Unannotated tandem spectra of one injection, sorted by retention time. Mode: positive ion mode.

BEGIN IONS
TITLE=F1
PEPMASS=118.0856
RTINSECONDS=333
118.034 20
118.088 100
END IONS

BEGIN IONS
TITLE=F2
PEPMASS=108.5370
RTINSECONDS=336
89.508 30
89.939 21
90.540 8
96.007 25
97.515 31
98.510 100
END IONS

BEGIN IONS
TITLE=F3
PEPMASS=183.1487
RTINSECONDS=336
123.045 52
123.078 32
125.067 53
125.986 34
141.955 100
156.141 54
156.159 12
159.966 67
177.983 54
178.979 46
179.972 22
183.147 24
END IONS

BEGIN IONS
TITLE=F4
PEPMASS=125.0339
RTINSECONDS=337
83.021 39
83.061 54
125.033 100
END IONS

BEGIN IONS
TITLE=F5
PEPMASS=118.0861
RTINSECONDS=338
118.086 100
118.242 15
END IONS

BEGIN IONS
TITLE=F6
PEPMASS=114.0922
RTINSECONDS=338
87.615 4
91.996 35
103.509 49
114.093 100
END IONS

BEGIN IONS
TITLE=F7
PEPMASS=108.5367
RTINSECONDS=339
88.023 100
98.012 61
100.076 30
104.015 84
END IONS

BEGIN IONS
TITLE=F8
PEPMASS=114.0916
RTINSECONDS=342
96.081 13
114.092 100
END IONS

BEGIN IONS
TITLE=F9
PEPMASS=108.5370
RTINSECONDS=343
89.502 46
90.947 40
91.137 17
97.515 49
98.512 100
END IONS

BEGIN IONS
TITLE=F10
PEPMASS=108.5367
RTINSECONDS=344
87.004 65
88.024 100
96.013 81
END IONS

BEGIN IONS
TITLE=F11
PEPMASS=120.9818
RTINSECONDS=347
84.958 69
97.031 62
102.040 100
102.913 39
END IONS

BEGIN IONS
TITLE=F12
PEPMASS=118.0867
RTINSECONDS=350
92.216 5
118.086 100
END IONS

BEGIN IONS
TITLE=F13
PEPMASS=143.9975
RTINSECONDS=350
82.023 57
84.960 52
88.023 29
92.025 54
99.044 36
102.034 100
111.038 48
121.967 38
143.994 56
END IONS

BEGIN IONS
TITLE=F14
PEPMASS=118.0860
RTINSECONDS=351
98.999 19
118.088 100
END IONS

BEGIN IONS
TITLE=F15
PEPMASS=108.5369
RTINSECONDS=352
77.999 44
87.004 60
98.016 48
98.513 100
108.534 11
END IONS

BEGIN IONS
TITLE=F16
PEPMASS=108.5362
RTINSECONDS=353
87.002 89
88.023 79
92.048 98
105.013 100
END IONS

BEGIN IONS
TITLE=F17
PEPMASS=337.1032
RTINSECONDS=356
130.155 35
217.193 48
251.166 39
276.094 39
288.873 54
295.161 49
337.100 100
END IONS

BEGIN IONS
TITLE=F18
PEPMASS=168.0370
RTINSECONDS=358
107.071 40
151.093 100
END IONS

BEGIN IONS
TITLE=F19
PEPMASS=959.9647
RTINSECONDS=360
140.069 22
215.836 55
343.835 24
360.978 24
361.798 31
422.855 27
472.961 34
482.953 23
484.920 18
496.786 30
507.289 30
514.766 20
532.163 24
552.257 36
569.013 18
569.174 22
610.757 40
634.096 18
639.976 27
695.002 22
711.975 37
761.809 20
772.955 22
778.592 20
794.554 22
810.927 26
823.731 30
847.846 22
855.207 24
880.624 20
886.948 27
905.839 22
914.150 20
924.476 21
934.852 24
959.964 100
END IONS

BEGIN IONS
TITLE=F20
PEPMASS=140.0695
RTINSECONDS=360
82.040 44
84.961 72
85.103 40
97.079 32
123.113 21
140.067 100
END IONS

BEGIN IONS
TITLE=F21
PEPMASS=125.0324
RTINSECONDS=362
88.949 100
89.945 63
125.035 68
END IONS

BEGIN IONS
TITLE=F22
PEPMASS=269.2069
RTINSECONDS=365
125.102 13
135.003 13
145.075 20
215.795 12
217.190 10
269.209 100
END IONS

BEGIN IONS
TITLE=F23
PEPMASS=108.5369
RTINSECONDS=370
86.024 29
89.508 26
96.005 28
98.514 100
END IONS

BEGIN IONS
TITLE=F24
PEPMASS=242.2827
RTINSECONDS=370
109.100 100
130.966 60
135.149 22
186.018 72
192.979 73
214.104 30
END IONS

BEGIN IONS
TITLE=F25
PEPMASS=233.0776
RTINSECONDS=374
80.953 51
107.965 18
163.030 33
169.945 41
173.071 17
173.100 9
193.054 35
196.987 46
197.155 33
205.003 42
233.078 100
END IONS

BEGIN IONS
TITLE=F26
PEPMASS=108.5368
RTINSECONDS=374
98.512 100
END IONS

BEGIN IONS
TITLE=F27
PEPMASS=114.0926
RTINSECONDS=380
82.538 32
84.993 28
99.329 36
114.092 100
END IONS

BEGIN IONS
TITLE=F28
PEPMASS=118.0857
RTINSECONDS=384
106.541 23
118.086 100
END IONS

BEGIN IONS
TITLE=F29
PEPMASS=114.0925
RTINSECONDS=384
114.091 100
114.268 13
END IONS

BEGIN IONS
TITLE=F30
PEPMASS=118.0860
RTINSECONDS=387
99.533 34
118.087 100
END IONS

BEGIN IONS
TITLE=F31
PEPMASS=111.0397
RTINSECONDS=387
87.993 26
88.021 76
96.011 87
99.017 81
109.038 100
END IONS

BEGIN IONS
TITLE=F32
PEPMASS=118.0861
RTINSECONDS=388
98.957 43
106.034 30
118.088 100
END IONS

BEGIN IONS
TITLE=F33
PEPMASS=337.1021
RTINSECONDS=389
123.114 7
172.048 24
203.060 35
232.843 5
277.245 24
283.155 37
288.975 37
289.350 32
301.296 58
320.876 28
332.162 31
333.897 26
337.104 100
END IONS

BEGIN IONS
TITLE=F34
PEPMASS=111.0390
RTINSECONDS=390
90.005 91
97.031 79
99.011 100
111.042 81
END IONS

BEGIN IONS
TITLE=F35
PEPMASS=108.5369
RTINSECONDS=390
97.513 36
98.512 100
99.529 36
END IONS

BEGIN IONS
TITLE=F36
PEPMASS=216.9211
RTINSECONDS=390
83.036 86
90.975 100
119.990 78
169.986 80
177.965 92
201.108 72
END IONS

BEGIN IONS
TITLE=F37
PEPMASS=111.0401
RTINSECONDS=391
87.006 46
88.023 48
91.023 46
99.014 100
100.034 48
101.014 44
106.016 44
107.013 50
END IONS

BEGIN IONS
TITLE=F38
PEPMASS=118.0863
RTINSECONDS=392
118.085 100
118.378 11
END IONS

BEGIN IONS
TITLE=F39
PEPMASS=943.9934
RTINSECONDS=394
243.306 35
298.182 24
309.034 27
368.263 29
394.748 29
432.699 36
456.192 26
464.856 32
503.906 20
527.711 25
534.804 27
572.762 22
581.223 26
608.848 27
646.147 35
650.668 19
653.125 37
666.195 28
676.652 22
690.697 14
715.545 19
753.569 28
788.777 19
800.393 35
806.722 17
813.534 23
816.770 29
826.639 37
857.926 39
872.398 40
874.760 21
883.389 17
888.655 35
897.924 34
899.921 25
943.987 100
END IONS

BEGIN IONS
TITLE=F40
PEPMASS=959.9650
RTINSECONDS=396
132.984 29
226.953 19
267.163 22
382.820 14
428.754 27
443.701 32
454.770 13
467.908 13
483.853 29
507.240 17
513.027 15
532.764 12
553.767 23
561.833 12
565.136 19
585.116 13
588.752 27
596.855 14
614.836 22
629.155 13
657.827 28
664.738 21
755.813 25
783.809 14
789.469 20
833.075 13
860.302 16
860.880 19
873.989 26
888.595 13
895.643 18
897.036 16
912.054 16
920.503 15
938.138 15
959.965 100
END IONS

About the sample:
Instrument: maXis
Run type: blank
Method: C18 positive ESI, maXis Q-TOF
Study: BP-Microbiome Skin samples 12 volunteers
